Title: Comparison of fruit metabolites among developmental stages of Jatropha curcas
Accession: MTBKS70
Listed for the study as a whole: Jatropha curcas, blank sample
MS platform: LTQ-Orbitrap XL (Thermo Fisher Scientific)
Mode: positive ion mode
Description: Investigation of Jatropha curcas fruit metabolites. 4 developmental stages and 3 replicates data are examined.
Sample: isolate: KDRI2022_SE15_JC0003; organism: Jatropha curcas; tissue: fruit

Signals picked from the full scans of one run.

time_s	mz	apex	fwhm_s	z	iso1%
713	369.061	3.1e4	8	-	-
715	260.160	4.5e4	9	-	-
715	161.081	3.7e4	13	-	-
715	170.045	3.7e4	9	-	-
717	165.054	6.6e4	6	-	-
717	219.134	4.4e4	9	-	-
719	143.040	8.8e4	204	-	-
719	318.166	4.4e4	11	-	-
719	378.045	4.2e4	13	-	-
721	204.027	3.2e5	140	1	6
721	193.131	2.3e5	9	-	-
721	411.951	8.4e4	7	-	-
721	247.129	6.0e4	9	-	-
721	548.596	4.0e4	11	-	-
723	348.070	1.6e5	9	-	-
723	236.089	6.5e4	172	-	-
723	532.187	5.8e4	19	-	-
723	415.198	5.4e4	9	-	-
725	233.150	9.8e4	9	-	-
727	165.055	2.3e5	11	-	-
727	329.139	7.4e4	43	1	17
727	300.108	7.3e4	15	-	-
727	136.076	6.3e4	11	-	-
727	254.009	4.1e4	36	-	-
728	223.058	1.6e5	174	-	-
728	304.187	1.3e5	7	-	-
728	235.185	5.3e4	38	-	-
728	517.176	4.8e4	9	-	-
728	365.108	4.3e4	15	-	-
730	241.155	1.2e5	41	-	-
730	297.076	4.0e4	39	-	-
732	176.092	3.7e5	11	-	-
732	315.071	3.5e5	17	1	13
732	534.203	7.7e4	11	-	-
732	206.102	7.6e4	11	-	-
732	190.995	6.8e4	154	-	-
732	247.129	5.6e4	9	-	-
732	132.104	4.8e4	8	-	-
732	704.224	3.7e4	23	1	35
732	130.086	3.5e4	21	-	-
734	333.081	1.4e5	17	1	16
734	419.213	3.9e4	8	-	-
736	512.161	1.4e5	11	1	29
736	171.034	3.5e4	32	-	-
736	159.113	3.4e4	11	-	-
738	233.024	9.3e4	11	-	-
738	446.152	4.8e4	10	-	-
738	534.936	4.0e4	23	3	58
738	121.520	3.7e4	8	-	-
738	178.027	3.6e4	39	-	-
740	130.526	7.6e4	98	-	-
740	237.019	7.4e4	45	-	-
742	232.022	5.8e4	145	-	-
742	228.008	5.6e4	9	-	-
742	167.013	4.8e4	62	-	-
744	176.032	2.3e5	164	-	-
744	269.101	1.4e5	9	-	-
744	194.042	4.4e4	38	-	-
744	415.699	3.3e4	26	-	-
744	666.245	3.1e4	11	-	-
745	250.050	2.2e5	72	-	-
745	253.128	1.2e5	7	-	-
745	227.035	1.2e5	60	-	-
745	270.155	7.1e4	7	-	-
745	136.062	6.9e4	7	-	-
745	136.061	6.2e4	7	-	-
745	199.133	5.7e4	306	-	-
745	268.097	4.4e4	7	-	-
745	151.035	3.9e4	22	-	-
745	272.222	3.8e4	17	-	-
747	237.087	4.7e4	9	-	-
747	268.112	4.0e4	7	-	-
749	269.081	2.4e5	158	-	-
749	209.024	1.2e5	76	-	-
749	287.092	6.2e4	45	-	-
751	204.027	3.6e5	30	-	-
751	284.266	9.7e4	347	-	-
751	235.081	5.9e4	9	-	-
751	348.176	5.8e4	8	-	-
751	163.000	4.6e4	86	-	-
751	230.642	4.1e4	8	-	-
751	173.030	3.4e4	49	-	-
753	159.006	8.0e4	60	-	-
753	201.008	6.8e4	166	-	-
753	541.615	6.7e4	23	-	-
753	268.061	6.5e4	56	-	-
753	534.109	5.2e4	17	-	-
753	149.081	3.3e4	19	-	-
755	171.028	1.1e5	21	-	-
755	546.278	6.9e4	30	-	-
755	261.144	5.8e4	8	-	-
755	355.030	5.2e4	26	-	-
755	153.016	3.2e4	10	-	-
757	449.069	2.4e5	9	-	-
759	206.531	3.1e5	21	-	-
759	127.039	3.0e5	15	-	-
759	214.517	2.3e5	21	-	-
759	431.058	1.2e5	9	-	-
759	977.456	9.2e4	19	-	-
759	203.139	6.9e4	9	-	-
759	417.097	6.7e4	19	-	-
759	141.091	4.7e4	151	-	-
759	447.035	4.3e4	10	-	-
759	398.066	3.8e4	19	-	-
760	518.594	1.4e5	15	-	-
760	697.083	1.1e5	15	-	-
760	446.152	1.1e5	8	-	-
760	352.557	1.1e5	17	2	22
760	344.066	1.0e5	19	-	-
760	941.355	8.7e4	19	1	50
760	1142.490	6.3e4	14	2	122
760	186.076	5.5e4	19	-	-
760	529.066	3.6e4	14	-	-
760	153.018	3.5e4	10	-	-
762	152.057	1.9e5	10	-	-
762	850.167	1.6e5	14	2	86
762	526.078	1.3e5	15	2	48
762	1346.332	1.0e5	12	1	46
762	616.173	1.0e5	10	-	-
762	685.133	6.6e4	14	-	-
762	778.227	4.8e4	8	-	-
762	350.097	4.4e4	19	-	-
762	333.070	3.6e4	14	-	-
764	649.219	3.7e5	8	1	23
764	512.161	2.9e5	8	-	-
764	684.130	2.7e5	14	2	61
764	378.139	2.6e5	12	-	-
764	1021.189	2.3e5	14	1	41
764	811.272	2.0e5	8	-	-
764	180.087	1.9e5	19	-	-
764	703.112	1.8e5	14	1	29
764	657.187	1.6e5	8	1	28
764	819.240	1.4e5	8	1	29
764	1006.289	1.3e5	8	-	-
764	844.236	1.2e5	8	1	28
764	692.116	1.2e5	14	2	62
764	189.123	1.1e5	8	-	-
764	1353.264	1.1e5	12	1	56
764	510.104	8.9e4	17	2	53
764	289.092	8.9e4	12	-	-
764	477.124	8.3e4	12	-	-
764	827.210	8.2e4	8	-	-
764	973.325	8.2e4	8	-	-
764	981.294	7.3e4	8	-	-
764	858.655	5.9e4	12	1	33
764	333.091	4.8e4	12	-	-
764	343.123	4.6e4	8	-	-
764	364.124	4.2e4	12	-	-
766	518.092	2.9e5	15	1	37
766	503.103	2.5e5	12	1	14
766	689.114	2.4e5	15	1	30
766	127.039	2.4e5	123	-	-
766	1014.258	2.1e5	12	1	37
766	376.124	1.5e5	15	-	-
766	360.041	1.4e5	17	2	34
766	859.136	1.2e5	14	1	45
766	858.153	1.2e5	12	-	-
766	1016.204	9.0e4	12	2	88
766	385.170	8.0e4	10	-	-
766	1329.306	6.5e4	10	-	-
766	1024.191	6.0e4	12	2	92
766	1191.210	5.8e4	12	1	32
766	258.145	5.4e4	8	-	-
766	989.262	4.9e4	8	-	-
766	1008.216	4.7e4	8	2	79
766	1183.244	4.6e4	10	-	-
766	199.268	3.8e4	21	-	-
766	351.092	3.7e4	12	-	-
766	349.071	3.6e4	15	-	-
766	1182.242	3.5e4	8	-	-
766	1348.781	3.3e4	8	-	-
768	352.055	3.7e5	19	-	-
768	371.037	2.8e5	19	1	14
768	528.065	2.1e5	15	-	-
768	676.141	9.8e4	14	2	42
768	356.067	8.6e4	21	-	-
768	842.178	5.7e4	12	2	81
768	547.067	4.5e4	15	-	-
768	344.568	3.7e4	17	-	-
770	357.040	3.4e5	21	1	15
770	638.150	2.3e5	10	1	22
770	618.167	1.8e5	8	-	-
770	976.453	1.5e5	21	2	105
770	200.128	1.5e5	12	-	-
770	198.542	1.2e5	25	-	-
770	207.033	6.1e4	12	-	-
770	977.956	4.7e4	14	-	-
770	659.290	4.3e4	19	3	94
770	153.018	3.7e4	12	-	-
770	215.019	3.5e4	20	-	-
770	375.050	3.4e4	19	-	-
770	433.006	3.2e4	16	-	-
770	769.981	3.1e4	17	3	85
772	449.069	2.5e5	12	1	16
772	215.536	1.2e5	12	-	-
772	431.058	1.2e5	12	-	-
772	227.044	7.2e4	14	-	-
772	367.081	5.1e4	10	-	-
772	453.027	4.6e4	12	-	-
772	284.134	4.2e4	8	-	-
